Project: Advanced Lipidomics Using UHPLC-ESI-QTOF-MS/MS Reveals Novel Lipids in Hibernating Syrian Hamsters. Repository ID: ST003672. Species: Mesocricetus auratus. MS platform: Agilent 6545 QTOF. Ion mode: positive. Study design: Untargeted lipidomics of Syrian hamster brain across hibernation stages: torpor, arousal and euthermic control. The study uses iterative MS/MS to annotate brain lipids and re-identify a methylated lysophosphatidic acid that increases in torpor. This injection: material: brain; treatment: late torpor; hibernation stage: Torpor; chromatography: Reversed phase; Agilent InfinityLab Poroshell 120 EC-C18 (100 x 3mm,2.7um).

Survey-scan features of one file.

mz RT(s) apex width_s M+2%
813.636 795 9.8e2 11 -
381.340 795 7.4e2 28 -
833.734 796 6.0e3 12 -
792.707 796 2.8e3 10 -
797.663 796 1.2e3 11 -
951.755 797 1.8e3 5 -
197.081 797 1.5e3 4 -
935.838 797 1.0e3 22 -
110.084 797 1.0e3 17 -
1060.873 797 8.6e2 12 -
323.163 797 8.2e2 325 -
148.097 797 7.8e2 32 -
925.779 798 4.7e3 16 25
694.691 798 2.0e3 20 -
695.670 798 1.4e3 10 -
889.709 798 8.1e2 11 -
933.824 798 7.8e2 8 -
859.749 799 4.2e3 11 -
1613.452 799 2.5e3 5 -
1574.427 799 1.5e3 4 -
818.723 799 1.4e3 11 -
884.753 799 9.7e2 21 -
896.772 799 8.4e2 6 -
276.144 800 2.4e3 391 -
766.775 800 2.4e3 8 -
937.796 800 2.1e3 9 -
885.762 800 1.6e3 16 -
354.996 800 1.1e3 311 -
1005.952 800 1.1e3 18 -
754.691 801 2.6e3 14 -
862.833 801 2.2e3 5 -
128.126 801 1.6e3 4 -
810.801 801 1.4e3 8 -
775.621 801 8.0e2 15 -
795.718 802 5.0e3 15 20
336.311 802 8.1e2 267 -
739.692 803 2.1e3 6 -
888.849 803 1.9e3 6 -
708.709 803 1.2e3 19 -
210.196 803 1.0e3 106 -
1006.957 803 9.0e2 22 -
698.664 803 8.5e2 5 -
703.619 803 8.3e2 5 -
821.734 804 5.1e3 15 -
904.891 804 1.8e3 10 -
880.799 804 1.0e3 10 -
785.662 804 8.8e2 14 -
801.637 804 8.2e2 10 -
153.139 805 5.3e3 423 -
780.707 805 2.4e3 13 -
886.766 805 9.3e2 15 -
965.812 806 1.3e3 14 -
847.749 807 6.2e3 13 -
991.828 807 2.5e3 11 -
707.702 807 1.8e3 21 -
811.680 807 1.3e3 13 -
827.652 807 1.0e3 15 -
806.723 808 2.5e3 11 -
832.738 808 1.1e3 14 -
919.699 808 8.8e2 13 -
270.000 808 7.9e2 78 -
873.764 809 2.6e3 14 -
741.653 809 1.6e3 10 -
1687.469 810 1.3e3 4 -
903.730 810 1.1e3 23 -
899.779 811 1.5e3 21 -
1062.886 811 1.0e3 4 -
1088.902 811 9.7e2 20 -
725.655 812 1.6e3 7 -
780.790 813 1.5e3 7 -
709.683 813 1.2e3 23 -
325.227 813 1.0e3 254 -
212.201 813 8.5e2 62 -
773.662 814 2.7e3 9 -
789.635 814 2.2e3 9 -
792.790 815 1.0e3 6 -
794.723 817 3.9e3 12 -
721.717 817 2.2e3 22 -
799.678 817 1.6e3 12 -
429.375 818 1.8e3 18 -
815.652 818 1.2e3 13 -
279.159 818 8.4e2 75 -
905.876 819 2.9e3 10 31
941.808 819 1.9e3 23 -
445.380 819 1.2e3 357 -
338.255 819 9.0e2 326 -
699.639 819 8.9e2 7 -
199.187 819 8.1e2 76 -
919.712 819 8.0e2 6 -
820.739 820 4.1e3 11 -
913.795 820 2.6e3 17 -
825.694 820 1.9e3 12 -
841.668 820 1.8e3 12 -
898.782 820 1.7e3 9 -
953.813 820 1.7e3 20 -
722.722 820 1.3e3 20 -
937.801 820 1.2e3 4 -
847.821 820 1.0e3 6 -
242.974 820 7.4e2 31 -
887.780 821 5.5e3 12 -
128.126 821 1.2e3 10 -
846.754 822 1.8e3 13 -
851.710 822 1.0e3 12 -
114.111 823 1.8e3 383 -
954.816 823 1.3e3 19 -
878.825 823 9.8e2 7 -
867.683 823 7.5e2 12 -
167.154 824 2.0e3 381 -
963.870 825 8.8e2 49 -
172.096 825 7.4e2 49 -
890.865 826 2.2e3 5 32
723.698 826 1.6e3 12 -
366.996 826 9.7e2 323 -
787.678 827 2.9e3 12 -
794.806 827 1.7e3 11 -
284.331 828 4.1e3 440 -
803.652 828 2.5e3 13 27
1113.952 828 9.6e2 7 -
767.723 829 2.7e3 6 -
143.125 829 1.2e3 297 -
908.830 829 1.2e3 8 -
312.362 829 1.1e3 286 -
731.650 829 8.9e2 4 -
537.529 829 7.7e2 6 -
808.738 830 3.4e3 14 -
829.668 830 1.4e3 13 -
932.922 830 1.3e3 10 -
188.965 830 8.4e2 87 -
393.297 830 7.8e2 211 -
834.753 831 2.5e3 11 -
813.694 831 1.6e3 13 -
839.710 831 1.5e3 12 -
855.684 831 1.2e3 13 -
735.733 831 1.1e3 18 -
116.107 831 7.4e2 59 -
967.828 832 5.4e3 11 23
388.317 832 1.3e3 355 -
926.800 832 1.1e3 16 -
901.798 833 2.9e3 19 -
927.808 833 1.1e3 16 -
931.755 833 9.6e2 10 -
737.714 833 8.8e2 31 -
948.779 834 1.3e3 5 -
892.878 834 1.2e3 11 -
272.259 834 9.8e2 169 -
392.990 834 9.5e2 67 -
860.768 834 9.1e2 16 -
840.713 834 8.5e2 14 -
558.437 835 7.4e2 183 -
311.006 838 1.1e3 337 -
689.020 839 8.0e2 312 -
103.955 839 7.5e2 33 -
808.822 841 1.1e3 10 -
801.694 842 4.7e3 9 17
817.668 842 4.0e3 9 28
921.731 843 1.2e3 8 -
110.084 843 9.0e2 44 -
822.754 844 4.5e3 13 -
900.801 844 2.2e3 9 -
848.769 845 4.0e3 12 -
874.785 845 2.1e3 12 -
853.725 845 2.1e3 11 -
827.709 845 2.1e3 12 24
843.683 845 1.9e3 12 32
226.990 845 1.3e3 80 -
905.756 845 1.3e3 8 -
267.017 845 1.1e3 336 -
895.714 846 1.1e3 12 -
879.742 846 1.0e3 12 -
199.186 846 9.1e2 54 -
981.846 846 8.6e2 25 -
337.179 846 8.1e2 101 -
270.967 846 7.9e2 130 -
869.700 847 1.7e3 12 -
333.299 847 7.6e2 97 -
128.126 848 1.5e3 15 -
749.749 848 1.1e3 28 -
965.839 848 8.2e2 4 -
933.908 849 2.1e3 9 31
906.894 849 8.7e2 7 -
882.568 849 8.0e2 306 -
298.347 850 1.1e3 114 -
465.388 851 8.4e2 14 -
906.859 852 1.4e3 12 38
950.915 852 8.5e2 9 -
104.992 854 6.2e3 361 -
185.169 854 9.1e2 102 -
822.837 856 1.1e3 10 -
823.841 856 9.4e2 10 -
831.683 857 3.1e3 14 26
815.709 857 3.1e3 16 23
300.202 857 1.9e3 460 -
751.729 857 1.5e3 21 -
841.725 857 1.2e3 15 -
242.974 857 7.7e2 65 -
904.815 858 2.7e3 16 -
857.699 858 1.1e3 15 -
836.769 859 2.3e3 15 -
242.284 859 1.1e3 359 -
465.388 859 7.7e2 15 -
862.784 860 1.4e3 15 -
428.376 860 1.1e3 346 -
465.030 860 9.0e2 287 -
903.812 861 3.8e3 16 -
795.754 861 1.2e3 4 -
399.357 861 1.0e3 236 -
594.982 861 7.9e2 249 -
144.102 861 7.6e2 8 -
995.859 862 2.9e3 12 25
929.827 862 1.2e3 18 -
419.275 863 9.5e2 335 -
867.741 863 7.6e2 15 -
126.128 864 2.7e3 368 -
476.306 864 2.2e3 460 -
399.022 865 9.5e2 327 -
256.998 866 1.9e3 327 -
920.909 866 9.4e2 10 -
964.936 867 9.8e2 8 -
742.992 868 7.7e2 272 -
522.953 868 7.6e2 31 -
124.112 869 5.6e3 368 -
154.141 870 8.5e2 100 -
213.045 871 1.3e3 343 -
902.817 872 4.8e3 9 -
907.772 872 2.4e3 8 -
319.284 872 9.2e2 295 -
876.801 873 4.0e3 11 -
923.746 873 2.1e3 8 35
855.741 873 1.8e3 10 -
897.731 873 1.7e3 11 35
881.757 873 1.7e3 12 34
829.725 874 6.1e3 10 -
850.785 874 4.3e3 10 -
871.715 874 1.6e3 12 36
421.361 874 1.1e3 355 -
372.322 874 9.1e2 202 -
117.147 874 7.7e2 215 -
845.699 875 5.3e3 10 20
400.345 875 1.1e3 335 -
370.387 875 8.8e2 323 -
409.372 875 8.4e2 334 -
358.368 875 8.2e2 18 -
388.254 879 3.2e3 441 -
652.411 879 8.0e2 263 -
779.760 881 9.4e2 16 -
392.354 883 8.3e2 42 -
185.013 884 2.6e3 343 -
934.925 885 8.7e2 7 -
934.891 887 1.3e3 9 -
243.978 887 9.7e2 338 -
784.981 887 9.6e2 329 -
172.096 887 8.9e2 167 -
1009.876 887 8.2e2 25 -
444.308 887 8.0e2 244 -
241.040 888 2.8e3 345 -
403.361 888 2.5e3 415 -
906.833 889 1.6e3 19 -
172.115 889 1.3e3 352 -
239.022 889 9.1e2 300 -
859.715 890 1.4e3 18 -
864.800 890 8.6e2 23 -
181.170 890 7.4e2 181 -
931.844 891 1.3e3 16 -
177.014 891 8.1e2 82 -
844.744 892 1.1e3 14 -
838.784 893 3.4e3 18 21
905.828 893 2.1e3 19 -
860.718 893 8.8e2 15 -
242.007 894 1.1e3 154 -
843.741 895 1.5e3 19 -
363.311 895 1.0e3 346 -
393.008 895 9.3e2 249 -
465.388 897 8.9e2 29 -
226.989 898 1.3e3 22 -
128.125 898 1.2e3 7 -
1023.891 899 9.7e2 32 -
477.030 900 7.8e2 218 -
948.941 901 9.4e2 10 -
992.964 901 9.1e2 13 -
210.196 901 8.5e2 179 -
212.201 905 8.7e2 244 -
100.112 906 1.4e3 255 -
192.138 906 8.6e2 53 -
118.123 908 1.2e3 354 -
110.084 908 9.0e2 38 -
971.875 909 7.8e2 14 -
925.762 910 7.7e2 10 -
945.859 911 4.7e3 11 24
919.843 912 6.0e3 10 26
878.817 912 1.8e3 11 -
904.833 912 1.5e3 11 -
190.126 912 1.1e3 11 -
883.770 913 9.6e2 12 -
899.746 913 9.6e2 9 -
184.170 914 4.0e3 388 -
873.730 914 3.1e3 9 24
857.756 914 3.1e3 9 21
339.001 915 1.4e3 303 -
415.273 916 7.4e2 99 -
370.991 917 9.5e2 334 -
436.999 918 1.5e3 331 -
1037.906 920 8.1e2 29 -
416.373 921 8.8e2 43 -
765.577 922 8.3e2 326 -
283.175 923 3.0e3 437 -
244.955 923 1.5e3 345 -
461.286 925 7.7e2 208 -
364.342 926 8.7e2 129 -
133.086 926 8.4e2 81 -
144.102 926 7.8e2 53 -
332.331 927 4.5e3 433 -
519.002 928 8.5e2 327 -
534.996 928 8.2e2 175 -
227.001 928 7.7e2 8 -
152.144 929 2.2e3 384 -
105.029 930 4.4e3 351 -
389.259 930 9.3e2 340 -
128.125 931 1.4e3 16 -
226.989 932 1.4e3 19 -
607.018 932 1.0e3 332 -
933.860 933 8.6e2 24 -
456.285 934 1.3e3 361 -
907.843 935 2.8e3 21 27
110.084 935 1.0e3 20 -
216.959 936 1.2e3 338 -
295.011 937 2.5e3 330 -
443.345 937 1.0e3 336 -
150.127 938 8.0e2 77 -
234.185 939 1.2e3 344 -
381.341 940 7.5e2 25 -
405.368 941 1.2e3 349 -
562.992 942 1.9e3 326 -
283.011 942 8.1e2 31 -
464.994 943 1.9e3 339 -
449.395 943 1.2e3 155 -
178.134 944 1.3e3 164 -
976.972 944 9.1e2 10 -
256.977 945 1.0e3 252 -
465.388 946 9.0e2 30 -
198.993 948 1.3e3 341 -
110.084 949 9.6e2 36 -
449.034 949 7.4e2 247 -
367.033 951 8.7e2 280 -
155.154 952 4.3e3 377 -
270.000 953 8.1e2 157 -
385.178 955 1.2e3 352 -
120.984 956 7.5e2 59 -
947.874 957 3.5e3 11 -
906.848 957 1.2e3 16 -
973.890 957 9.0e2 26 -
629.502 957 7.6e2 308 -
550.628 958 7.8e2 275 -
885.787 960 3.1e3 9 25
901.762 960 3.1e3 9 28
159.000 961 1.4e3 347 -
226.988 963 1.4e3 11 -
140.126 964 1.7e3 366 -
240.154 965 7.4e2 69 -
199.187 966 8.3e2 176 -
355.368 969 1.1e3 290 -
327.002 969 1.0e3 339 -
132.139 972 8.8e2 293 -
122.097 975 8.9e2 26 -
108.081 975 8.9e2 59 -
329.018 975 8.7e2 245 -
226.991 976 1.3e3 54 -
465.388 977 1.1e3 40 -
268.300 977 9.8e2 212 -
433.284 977 9.5e2 278 -
935.874 978 2.0e3 21 -
894.845 978 9.1e2 23 -
131.006 979 2.0e3 341 -
171.157 985 2.2e3 383 -
214.253 985 1.8e3 388 -
961.890 985 8.3e2 23 -
644.995 986 1.3e3 336 -
110.084 990 1.1e3 75 -
493.025 990 1.0e3 128 -
509.020 990 9.5e2 335 -
159.037 994 1.5e3 262 -
227.001 996 1.1e3 14 -
185.171 998 8.3e2 8 -
525.015 998 7.5e2 117 -
435.379 1004 1.9e3 407 -
356.333 1004 1.0e3 185 -
421.004 1005 2.1e3 342 -
505.386 1006 4.1e3 423 -
112.095 1006 2.0e3 371 -
345.232 1006 8.4e2 235 -
140.143 1007 1.3e3 352 -
202.217 1007 1.1e3 15 -
591.023 1008 1.3e3 266 -
285.030 1009 1.1e3 341 -
119.089 1011 7.8e2 85 -
929.793 1014 3.6e3 10 33
432.280 1014 2.9e3 407 -
913.819 1015 3.5e3 9 24
480.989 1015 1.3e3 340 -
112.112 1016 3.8e3 373 -
344.228 1016 3.1e3 452 -
